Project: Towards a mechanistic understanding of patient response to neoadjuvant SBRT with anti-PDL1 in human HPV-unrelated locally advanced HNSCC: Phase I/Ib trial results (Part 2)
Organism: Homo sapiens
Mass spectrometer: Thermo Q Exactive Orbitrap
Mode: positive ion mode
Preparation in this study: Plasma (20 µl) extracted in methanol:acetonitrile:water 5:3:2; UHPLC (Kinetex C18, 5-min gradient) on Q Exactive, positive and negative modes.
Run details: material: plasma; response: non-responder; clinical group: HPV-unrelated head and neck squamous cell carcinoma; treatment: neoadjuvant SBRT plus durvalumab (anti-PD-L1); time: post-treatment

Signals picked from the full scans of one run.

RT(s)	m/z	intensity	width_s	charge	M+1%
208	797.527	2.4e3	9	-	-
208	618.477	2.1e3	3	-	-
208	144.837	2.1e3	3	-	-
208	195.123	2.0e3	7	-	-
208	816.587	1.9e3	6	-	-
208	103.075	1.8e3	4	-	-
208	745.557	1.6e3	11	-	-
208	145.127	1.6e3	9	-	-
208	101.107	1.5e3	5	-	-
209	81.045	8.7e4	2	-	-
209	140.082	7.8e4	2	1	8
209	638.336	5.7e4	3	1	34
209	666.367	3.5e4	3	1	44
209	621.309	3.0e4	3	1	40
209	643.292	2.7e4	3	1	35
209	163.098	2.7e4	3	-	-
209	724.258	2.6e4	3	1	44
209	99.055	2.6e4	2	-	-
209	100.063	1.9e4	5	-	-
209	138.066	1.2e4	8	-	-
209	161.082	1.2e4	5	-	-
209	659.265	9.5e3	2	-	-
209	767.576	7.1e3	8	-	-
209	148.087	6.3e3	7	-	-
209	680.346	5.3e3	2	-	-
209	694.399	3.4e3	3	-	-
209	659.834	2.5e3	8	-	-
209	137.107	2.1e3	4	-	-
209	730.537	2.0e3	4	-	-
209	814.622	2.0e3	3	-	-
209	198.185	1.7e3	6	-	-
209	591.459	1.5e3	3	-	-
209	296.294	8.6e4	3	1	20
209	91.504	1.7e3	14	-	-
210	79.990	9.5e3	2	-	-
210	70.048	1.1e3	5	-	-
210	336.326	1.4e5	3	1	24
210	746.604	2.1e3	18	-	-
210	202.159	1.8e3	6	-	-
210	137.025	1.7e3	10	-	-
211	369.351	4.0e4	5	1	30
211	795.608	6.5e3	6	-	-
211	770.600	3.4e3	9	-	-
211	121.023	2.1e3	14	-	-
211	793.592	1.7e3	7	-	-
211	522.597	1.6e3	9	-	-
211	144.933	1.2e3	7	-	-
211	615.459	4.4e3	10	-	-
211	225.138	1.7e3	5	-	-
212	81.045	7.2e4	2	-	-
212	140.082	4.9e4	2	-	-
212	99.055	2.7e4	3	-	-
212	98.071	2.1e4	3	-	-
212	163.098	2.0e4	4	-	-
212	122.071	2.0e4	7	-	-
212	152.082	7.9e3	2	-	-
212	84.057	6.8e3	4	-	-
212	72.044	5.6e3	5	-	-
213	152.047	2.4e3	19	-	-
213	133.033	2.2e3	9	-	-
213	618.478	2.0e3	3	-	-
213	766.539	1.5e3	4	-	-
213	145.031	1.2e3	5	-	-
214	89.507	1.9e3	17	-	-
214	171.943	1.6e3	6	-	-
214	112.021	4.0e3	8	-	-
214	164.143	2.3e3	10	-	-
214	107.070	2.2e3	7	-	-
214	227.015	1.5e3	5	-	-
215	274.274	1.5e3	7	-	-
215	149.082	1.1e4	2	-	-
215	84.057	8.0e3	3	-	-
215	148.087	6.3e3	5	-	-
215	568.426	5.2e3	3	-	-
215	364.357	2.2e3	5	-	-
215	151.097	2.2e3	5	-	-
215	184.112	2.0e3	10	-	-
215	109.022	1.8e3	10	-	-
215	106.957	1.8e3	4	-	-
215	73.076	1.5e3	6	-	-
216	178.159	1.6e3	6	-	-
216	205.017	3.1e3	10	-	-
216	112.519	2.6e3	8	-	-
216	197.103	1.9e3	6	-	-
217	114.074	3.9e3	5	-	-
217	165.077	3.6e3	4	-	-
217	94.052	2.3e3	17	-	-
217	144.113	2.0e3	5	-	-
217	139.050	1.5e3	4	-	-
217	548.359	1.2e3	4	-	-
217	610.184	2.2e4	9	-	-
217	339.345	1.2e4	9	-	-
217	862.624	1.0e4	4	1	65
217	631.803	9.9e3	9	-	-
217	612.181	8.6e3	9	-	-
217	744.552	5.3e3	9	-	-
217	884.606	5.2e3	7	-	-
217	158.986	3.0e3	12	-	-
217	228.232	2.5e3	17	-	-
217	182.018	2.1e3	7	-	-
217	183.020	2.1e3	9	-	-
217	818.603	2.0e3	6	-	-
217	103.075	1.7e3	7	-	-
217	185.988	1.7e3	7	-	-
217	724.526	1.7e3	4	-	-
218	81.045	8.6e4	3	1	3
218	140.082	6.6e4	4	1	6
218	99.055	3.5e4	2	-	-
218	100.063	2.7e4	4	-	-
218	163.098	2.2e4	5	-	-
218	122.071	2.0e4	4	-	-
218	85.040	1.7e4	4	-	-
218	98.071	1.5e4	3	-	-
218	138.066	1.5e4	4	-	-
218	71.060	1.1e4	3	-	-
218	124.050	9.9e3	4	-	-
218	152.082	7.9e3	5	-	-
218	120.055	6.4e3	5	-	-
218	135.066	5.3e3	7	-	-
218	135.079	4.9e3	4	-	-
218	160.074	4.7e3	4	-	-
218	108.056	4.6e3	4	-	-
218	740.521	4.3e3	4	-	-
218	154.097	4.0e3	3	-	-
218	121.063	3.5e3	4	-	-
218	100.039	3.4e3	5	-	-
218	150.066	3.2e3	4	-	-
218	612.520	3.0e3	6	-	-
218	193.108	2.8e3	4	-	-
218	107.060	2.5e3	7	-	-
218	174.090	2.5e3	8	-	-
218	216.986	1.7e3	9	-	-
218	179.093	2.1e4	5	-	-
218	166.097	1.5e4	35	-	-
218	172.975	6.6e3	21	-	-
218	595.492	6.2e3	4	-	-
218	213.983	4.2e3	10	-	-
218	176.953	3.1e3	10	-	-
218	178.991	2.9e3	7	-	-
218	730.593	2.7e3	6	-	-
218	838.630	2.6e3	8	-	-
218	837.619	2.4e3	4	-	-
218	773.587	2.2e3	5	-	-
218	185.007	1.7e3	8	-	-
218	86.060	1.6e3	7	-	-
219	118.086	4.4e4	30	-	-
219	112.018	2.4e4	26	-	-
219	104.107	2.3e4	3	-	-
219	536.164	1.8e4	6	1	49
219	84.044	1.3e4	11	-	-
219	611.184	1.0e4	9	-	-
219	617.474	1.0e4	4	1	39
219	216.981	9.5e3	9	-	-
219	115.086	3.8e3	5	-	-
219	172.956	3.7e3	8	-	-
219	130.086	2.7e3	7	-	-
219	125.084	2.1e3	15	-	-
219	151.123	2.0e3	13	-	-
219	121.023	1.8e3	3	-	-
219	776.558	1.6e3	5	-	-
219	557.094	1.5e4	5	1	37
219	215.983	1.2e4	9	-	-
219	217.104	9.0e3	9	-	-
219	174.957	8.7e3	10	-	-
219	217.979	7.6e3	10	-	-
219	359.240	5.0e3	8	-	-
219	613.182	3.6e3	9	-	-
219	811.666	3.3e3	9	-	-
219	224.988	2.9e3	4	-	-
219	820.581	2.8e3	5	-	-
219	752.557	2.7e3	5	2	63
219	218.978	2.7e3	10	-	-
219	787.665	2.6e3	7	-	-
219	215.125	2.5e3	6	-	-
219	188.978	2.3e3	7	-	-
219	229.199	2.1e3	23	-	-
219	468.419	1.8e3	6	-	-
219	746.509	1.8e3	5	-	-
219	789.559	1.8e3	4	-	-
219	735.571	1.6e3	6	-	-
219	195.157	1.3e3	9	-	-
220	797.587	2.9e3	15	-	-
220	98.961	2.0e3	10	-	-
220	91.504	1.5e3	5	-	-
220	82.945	6.7e4	5	-	-
220	343.285	2.5e3	4	-	-
220	785.651	2.4e3	6	-	-
220	494.324	2.2e3	6	-	-
220	799.669	2.0e3	7	-	-
220	742.534	1.9e3	4	-	-
220	792.552	1.9e3	6	-	-
220	569.340	1.8e3	4	-	-
220	229.141	1.5e3	7	-	-
221	796.076	3.6e3	8	-	-
221	770.565	3.6e3	7	-	-
221	791.539	2.0e3	6	-	-
221	821.082	2.1e3	4	-	-
221	772.524	1.9e3	6	-	-
221	790.622	1.5e3	5	-	-
221	130.533	1.4e3	3	-	-
